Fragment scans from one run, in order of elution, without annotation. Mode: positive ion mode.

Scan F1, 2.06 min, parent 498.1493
ms2:
  115.0379: 6.71
  133.0517: 14.06
  153.0540: 12.55
  154.0598: 6.03
  185.0809: 100.00
  186.0832: 9.16
  209.0793: 9.06
  219.0166: 5.16
  227.0916: 11.68
  281.1035: 9.19
  299.1142: 4.51
  317.1226: 10.48
  403.0921: 5.10
  498.1472: 35.91

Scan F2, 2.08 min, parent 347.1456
ms2:
  125.0627: 3.93
  153.0531: 17.92
  154.0602: 7.54
  185.0804: 100.00
  186.0840: 9.77
  211.0747: 38.62
  212.0816: 6.16
  225.0916: 5.35
  253.0848: 8.36
  257.0948: 3.86
  275.1066: 8.71
  293.1165: 10.83
  311.1312: 21.18
  312.1273: 4.64

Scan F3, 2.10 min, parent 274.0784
ms2:
  103.0598: 10.25
  107.0732: 10.25
  140.1348: 13.78
  152.0322: 16.66
  159.0359: 10.25
  165.0667: 10.58
  193.0509: 27.25
  200.0428: 12.82
  215.0493: 13.46
  239.1051: 10.25
  257.1052: 11.22
  265.0742: 14.43
  272.1873: 16.03
  274.0759: 100.00

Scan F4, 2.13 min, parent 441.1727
ms2:
  125.0083: 4.25
  141.0930: 5.04
  163.0743: 4.72
  185.0395: 4.57
  192.9445: 4.72
  231.0147: 6.30
  234.9890: 5.20
  251.1186: 4.57
  255.0296: 4.72
  264.1473: 4.41
  376.0535: 4.25
  428.8623: 4.57
  439.1640: 6.30
  441.1782: 100.00

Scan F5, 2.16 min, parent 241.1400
ms2:
  79.0555: 5.83
  81.0730: 10.68
  85.0830: 7.53
  93.0662: 7.28
  129.0425: 5.58
  151.0713: 7.28
  152.0576: 7.28
  163.1111: 6.31
  175.0407: 6.56
  182.0602: 7.77
  183.1269: 7.28
  191.0127: 6.07
  239.0610: 6.31
  241.1415: 100.00

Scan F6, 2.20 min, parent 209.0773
ms2:
  105.0339: 12.23
  109.0684: 5.73
  123.0799: 5.88
  149.0595: 14.71
  149.1335: 4.03
  154.0407: 5.42
  155.9829: 4.95
  168.0812: 4.80
  169.1217: 6.96
  187.0648: 5.88
  190.9982: 4.33
  191.1392: 4.49
  207.0520: 6.50
  209.0801: 100.00

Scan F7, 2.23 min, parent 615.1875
ms2:
  120.0838: 5.70
  180.0643: 3.27
  299.1509: 3.55
  301.0703: 15.42
  310.1566: 3.36
  311.1401: 3.55
  317.1264: 3.46
  337.1046: 100.00
  338.1079: 25.05
  339.1097: 7.85
  340.2100: 3.27
  421.1496: 4.39
  551.2172: 3.36

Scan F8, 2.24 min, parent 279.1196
ms2:
  79.0205: 3.38
  92.0504: 21.96
  99.0459: 3.62
  108.0433: 21.32
  120.0794: 19.62
  122.0732: 5.15
  124.0860: 88.25
  156.0116: 55.09
  158.0069: 4.18
  186.0323: 9.97
  196.0867: 5.15
  204.0427: 100.00
  205.0467: 15.27
  213.1130: 21.88

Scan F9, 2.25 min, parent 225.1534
ms2:
  86.0698: 8.59
  99.0438: 7.83
  107.0885: 13.64
  123.1145: 14.90
  125.0509: 10.86
  149.0930: 11.61
  153.0613: 9.34
  161.1309: 10.86
  162.0070: 8.08
  163.1190: 10.10
  179.1542: 14.39
  181.0515: 12.87
  207.1082: 8.59
  207.1439: 100.00

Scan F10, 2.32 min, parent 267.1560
ms2:
  84.0890: 11.38
  86.0948: 35.18
  97.0797: 13.10
  109.0646: 14.48
  120.0818: 22.07
  129.1019: 47.58
  184.0844: 11.38
  217.0584: 12.07
  235.0614: 11.72
  235.0854: 12.41
  237.1529: 11.72
  240.1413: 13.10
  249.1114: 68.26
  267.1541: 100.00

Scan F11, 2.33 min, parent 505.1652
ms2:
  139.0766: 62.01
  149.0670: 77.99
  193.0897: 67.99
  235.0903: 92.01
  243.0902: 72.01
  266.1060: 84.02
  287.1388: 80.00
  307.0833: 77.99
  337.1201: 100.00
  365.1597: 62.01
  375.2095: 62.01
  409.1459: 70.00
  418.1301: 93.97
  502.1546: 70.00

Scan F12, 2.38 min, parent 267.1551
ms2:
  80.1118: 2.91
  105.0335: 3.31
  115.0734: 2.71
  152.0293: 3.21
  153.0486: 2.71
  166.0307: 2.81
  177.0765: 2.81
  208.1268: 3.51
  223.8692: 4.42
  235.0670: 4.12
  249.1128: 5.52
  258.1263: 3.41
  265.1089: 3.41
  267.1548: 100.00

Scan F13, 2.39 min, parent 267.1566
ms2:
  105.0320: 3.60
  125.0573: 2.35
  133.1412: 2.94
  135.0785: 2.28
  172.1133: 3.01
  187.0202: 2.35
  187.0684: 2.42
  191.1033: 4.70
  209.1166: 5.14
  245.0727: 4.26
  245.0992: 2.50
  249.1047: 5.73
  251.0472: 3.16
  267.1574: 100.00

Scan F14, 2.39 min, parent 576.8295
ms2:
  181.0472: 12.93
  261.1089: 12.77
  265.1113: 13.40
  267.1559: 22.29
  324.1985: 11.63
  337.1102: 52.20
  338.1083: 14.22
  338.1987: 21.00
  338.7054: 11.15
  365.1336: 32.79
  368.2093: 14.70
  386.7231: 19.07
  519.3086: 11.47
  576.8316: 100.00

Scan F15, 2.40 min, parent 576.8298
ms2:
  181.0436: 20.11
  267.1609: 21.66
  294.1595: 13.92
  324.2020: 15.72
  337.1088: 60.32
  338.2060: 50.25
  338.7057: 16.24
  365.1305: 21.91
  366.1389: 16.50
  367.1092: 13.66
  519.2975: 26.04
  519.7908: 22.44
  550.3548: 14.43
  576.8312: 100.00

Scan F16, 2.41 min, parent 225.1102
ms2:
  84.0826: 6.41
  95.0487: 5.85
  105.0346: 9.81
  125.0967: 10.38
  137.0950: 5.47
  154.9405: 6.60
  159.0022: 6.79
  161.0648: 6.23
  182.9928: 5.66
  183.9474: 5.66
  207.1556: 5.85
  222.8506: 6.41
  223.0206: 6.60
  225.1084: 100.00

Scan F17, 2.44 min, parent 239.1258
ms2:
  95.0511: 8.14
  105.0340: 4.96
  109.0702: 4.76
  120.0445: 4.36
  122.0611: 4.56
  143.0773: 4.96
  162.0565: 8.93
  163.0478: 7.34
  163.0761: 22.62
  188.9333: 5.16
  193.0805: 6.15
  202.9992: 6.74
  222.1140: 6.35
  239.1273: 100.00

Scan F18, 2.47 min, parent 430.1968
ms2:
  89.0616: 34.38
  133.0816: 35.74
  136.0751: 96.92
  166.0843: 36.43
  184.0753: 45.02
  192.1030: 61.87
  231.0548: 21.66
  237.1249: 69.43
  265.1176: 100.00
  266.1235: 27.15
  267.1362: 60.16
  415.2503: 45.36
  428.2018: 35.06
  430.1919: 29.20

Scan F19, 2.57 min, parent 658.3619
ms2:
  169.0973: 4.42
  195.1154: 6.41
  233.1309: 6.59
  279.1319: 26.93
  280.1359: 7.48
  324.2016: 4.56
  338.1989: 11.55
  338.7034: 5.46
  368.2025: 9.62
  372.7259: 6.18
  386.7262: 11.50
  387.2299: 10.20
  656.3381: 8.61
  658.3627: 100.00

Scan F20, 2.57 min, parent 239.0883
ms2:
  85.0629: 49.16
  111.0424: 50.81
  121.0699: 55.73
  150.9864: 47.55
  156.0597: 59.02
  170.0735: 42.62
  181.0578: 42.62
  192.9158: 49.16
  195.0974: 65.56
  205.1167: 47.55
  220.0788: 50.81
  221.1008: 100.00
  223.1295: 63.92
  235.0615: 47.55

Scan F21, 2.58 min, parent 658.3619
ms2:
  233.1367: 2.90
  279.1324: 19.24
  280.1373: 4.28
  311.1838: 2.85
  330.1891: 3.10
  338.2011: 8.22
  368.2068: 3.45
  372.7273: 2.71
  386.7292: 9.47
  387.2266: 7.65
  465.2563: 4.16
  481.2893: 3.52
  656.3375: 12.51
  658.3643: 100.00

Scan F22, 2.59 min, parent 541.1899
ms2:
  151.0371: 14.15
  167.0676: 10.31
  181.0488: 18.47
  195.0995: 9.15
  267.1561: 8.82
  337.1039: 37.43
  356.1295: 7.32
  479.1911: 10.82
  481.1599: 7.15
  498.4933: 10.31
  507.5016: 10.65
  523.2726: 7.82
  539.2738: 6.99
  541.1905: 100.00

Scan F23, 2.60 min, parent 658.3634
ms2:
  233.1305: 3.56
  279.1363: 19.12
  280.1368: 6.98
  311.1853: 3.95
  338.2002: 8.03
  368.2065: 4.79
  386.7299: 3.39
  387.2233: 3.07
  394.2042: 3.46
  435.2545: 3.07
  481.2895: 3.42
  519.7944: 3.81
  656.3438: 14.06
  658.3640: 100.00

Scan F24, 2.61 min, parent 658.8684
ms2:
  141.1032: 6.28
  233.1348: 12.94
  279.1332: 40.64
  280.1389: 6.47
  324.2029: 9.84
  338.2016: 9.84
  368.2037: 14.12
  386.7239: 13.57
  387.2316: 12.02
  453.2932: 13.57
  578.3433: 6.56
  656.3435: 29.33
  657.3368: 7.29
  658.8663: 100.00

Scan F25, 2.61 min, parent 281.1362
ms2:
  86.0972: 9.03
  97.0697: 7.60
  142.0421: 6.89
  165.0636: 7.60
  168.9986: 7.60
  177.0943: 9.03
  178.9562: 8.79
  183.0741: 7.60
  185.0836: 8.55
  188.1048: 8.55
  189.1044: 7.36
  267.0549: 7.60
  275.0863: 7.13
  281.1369: 100.00

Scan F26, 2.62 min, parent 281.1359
ms2:
  95.0501: 3.63
  123.0412: 4.61
  124.0561: 4.68
  125.0576: 3.07
  128.0838: 3.39
  137.0900: 3.88
  139.0751: 3.23
  165.0855: 5.41
  187.0795: 3.88
  251.1317: 4.04
  259.1735: 3.72
  265.1441: 5.65
  279.1165: 3.80
  281.1351: 100.00

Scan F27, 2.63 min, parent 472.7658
ms2:
  120.0804: 67.97
  167.1159: 25.29
  181.1148: 22.97
  195.1111: 51.76
  213.1222: 68.90
  219.1482: 32.01
  220.1458: 18.33
  247.1426: 28.76
  279.1317: 60.30
  292.1674: 100.00
  310.1767: 27.83
  349.7027: 50.34
  350.1994: 18.80
  389.2177: 20.19

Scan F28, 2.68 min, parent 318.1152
ms2:
  106.0359: 17.47
  123.1134: 15.06
  149.0592: 73.78
  150.0638: 100.00
  151.0694: 18.37
  225.0774: 15.97
  243.0872: 15.06
  245.0875: 18.37
  249.0827: 12.05
  258.0875: 17.77
  265.1493: 17.77
  266.1439: 16.26
  309.1047: 29.22
  318.1139: 41.87

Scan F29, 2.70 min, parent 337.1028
ms2:
  105.0307: 1.38
  110.9746: 1.16
  167.0668: 1.13
  177.0058: 1.48
  219.1011: 1.00
  248.0825: 1.18
  249.1132: 3.45
  257.0644: 1.00
  270.0459: 0.94
  305.0977: 10.18
  314.1019: 6.29
  335.1424: 1.81
  335.1747: 1.62
  337.1031: 100.00

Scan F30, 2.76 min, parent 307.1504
ms2:
  139.1164: 7.45
  194.0581: 6.81
  194.1007: 7.45
  228.0778: 8.09
  229.0802: 6.81
  246.1208: 6.81
  263.0802: 7.02
  265.0716: 17.44
  277.1737: 7.45
  287.1845: 7.87
  289.1458: 9.58
  298.1225: 8.30
  305.1060: 10.21
  307.1539: 100.00

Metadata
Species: Homo sapiens
Mass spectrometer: maXis
Study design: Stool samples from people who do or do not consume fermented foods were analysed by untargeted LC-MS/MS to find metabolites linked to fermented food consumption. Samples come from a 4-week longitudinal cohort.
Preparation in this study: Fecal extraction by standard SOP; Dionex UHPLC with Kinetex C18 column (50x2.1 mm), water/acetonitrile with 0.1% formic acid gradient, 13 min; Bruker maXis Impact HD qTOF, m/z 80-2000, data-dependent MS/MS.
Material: feces
Data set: Danone fermentation study
MassIVE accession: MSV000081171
